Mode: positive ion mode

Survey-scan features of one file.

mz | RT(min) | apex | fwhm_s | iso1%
259.987 | 2.17 | 2.1e3 | 4 | -
191.944 | 2.17 | 2.0e3 | 2 | -
279.910 | 2.17 | 2.0e3 | 2 | -
273.951 | 2.18 | 5.4e3 | 4 | -
157.083 | 2.18 | 3.8e3 | 16 | -
278.027 | 2.18 | 4.3e3 | 3 | -
216.950 | 2.18 | 2.1e3 | 4 | -
241.976 | 2.19 | 5.1e3 | 3 | -
255.010 | 2.20 | 4.3e3 | 15 | -
256.954 | 2.20 | 4.2e3 | 13 | -
70.013 | 2.20 | 3.5e3 | 146 | -
156.542 | 2.21 | 2.1e3 | 8 | -
239.035 | 2.21 | 2.0e3 | 4 | -
245.917 | 2.21 | 2.6e3 | 2 | -
274.965 | 2.21 | 2.5e3 | 3 | -
220.166 | 2.22 | 3.4e3 | 4 | -
195.958 | 2.22 | 2.8e3 | 5 | -
68.993 | 2.22 | 2.0e3 | 6 | -
219.153 | 2.22 | 2.3e3 | 12 | -
356.054 | 2.23 | 2.9e3 | 3 | -
232.930 | 2.23 | 6.0e3 | 3 | -
278.027 | 2.23 | 3.9e3 | 1 | -
229.139 | 2.23 | 3.0e3 | 2 | -
236.999 | 2.24 | 6.6e3 | 13 | -
126.991 | 2.24 | 7.2e3 | 9 | -
217.107 | 2.26 | 2.4e3 | 6 | -
136.061 | 2.26 | 7.5e3 | 6 | 9
273.955 | 2.26 | 5.0e3 | 2 | -
296.132 | 2.26 | 2.1e3 | 5 | -
289.927 | 2.27 | 3.0e3 | 18 | -
169.046 | 2.27 | 2.9e3 | 26 | -
239.966 | 2.27 | 6.9e3 | 27 | -
213.112 | 2.27 | 4.6e3 | 5 | -
90.529 | 2.27 | 2.9e3 | 2 | -
124.041 | 2.27 | 2.5e3 | 8 | -
273.951 | 2.29 | 4.8e3 | 3 | -
239.149 | 2.29 | 3.8e3 | 3 | -
189.962 | 2.29 | 2.2e3 | 26 | -
279.910 | 2.29 | 2.1e3 | 2 | -
323.089 | 2.30 | 2.2e3 | 12 | -
307.908 | 2.30 | 3.8e3 | 21 | -
323.096 | 2.30 | 2.5e3 | 3 | -
353.219 | 2.31 | 7.0e3 | 4 | -
241.976 | 2.31 | 4.8e3 | 4 | -
168.563 | 2.31 | 3.0e3 | 3 | -
126.994 | 2.32 | 7.6e3 | 3 | -
278.027 | 2.32 | 3.8e3 | 4 | -
168.568 | 2.32 | 3.3e3 | 8 | -
124.041 | 2.32 | 2.6e3 | 3 | -
169.977 | 2.33 | 3.5e3 | 45 | -
229.139 | 2.33 | 3.2e3 | 3 | -
299.904 | 2.33 | 2.1e3 | 3 | -
137.970 | 2.34 | 4.4e3 | 5 | -
216.089 | 2.34 | 3.1e3 | 4 | -
195.961 | 2.34 | 3.0e3 | 16 | -
239.966 | 2.34 | 7.4e3 | 5 | -
126.989 | 2.34 | 7.1e3 | 3 | -
245.914 | 2.34 | 2.7e3 | 6 | -
257.975 | 2.35 | 3.7e3 | 15 | -
216.086 | 2.35 | 2.9e3 | 4 | -
133.076 | 2.35 | 2.0e3 | 15 | -
255.010 | 2.35 | 4.3e3 | 22 | -
231.120 | 2.35 | 2.1e3 | 2 | -
278.024 | 2.36 | 4.0e3 | 5 | -
230.889 | 2.37 | 2.6e3 | 2 | -
266.882 | 2.37 | 2.1e3 | 2 | -
262.047 | 2.37 | 2.0e3 | 2 | -
279.910 | 2.37 | 2.4e3 | 10 | -
282.903 | 2.38 | 2.5e3 | 3 | -
273.955 | 2.38 | 4.9e3 | 2 | -
201.107 | 2.39 | 3.1e3 | 2 | -
114.091 | 2.39 | 2.7e3 | 20 | -
156.542 | 2.39 | 2.2e3 | 16 | -
191.940 | 2.39 | 2.2e3 | 45 | -
333.040 | 2.39 | 2.0e3 | 6 | -
219.899 | 2.39 | 2.3e3 | 14 | -
282.907 | 2.40 | 2.8e3 | 5 | -
241.976 | 2.40 | 4.8e3 | 3 | -
169.045 | 2.41 | 2.6e3 | 52 | -
215.927 | 2.41 | 2.0e3 | 2 | -
215.092 | 2.41 | 7.5e3 | 22 | -
301.073 | 2.41 | 3.4e3 | 21 | 28
204.124 | 2.41 | 3.1e3 | 3 | -
159.560 | 2.43 | 2.9e3 | 46 | -
201.110 | 2.43 | 2.1e3 | 3 | -
273.955 | 2.43 | 4.8e3 | 5 | -
229.139 | 2.43 | 3.2e3 | 3 | -
274.968 | 2.43 | 2.5e3 | 5 | -
156.982 | 2.43 | 2.3e3 | 8 | -
216.083 | 2.44 | 2.8e3 | 2 | -
282.907 | 2.44 | 2.6e3 | 2 | -
159.969 | 2.44 | 2.4e3 | 5 | -
300.198 | 2.44 | 2.2e3 | 2 | -
266.882 | 2.44 | 2.0e3 | 3 | -
245.917 | 2.45 | 3.3e3 | 5 | -
353.216 | 2.45 | 2.5e3 | 2 | -
262.047 | 2.45 | 2.2e3 | 3 | -
223.990 | 2.45 | 2.0e3 | 4 | -
279.092 | 2.45 | 7.6e3 | 17 | -
126.993 | 2.45 | 7.6e3 | 5 | -
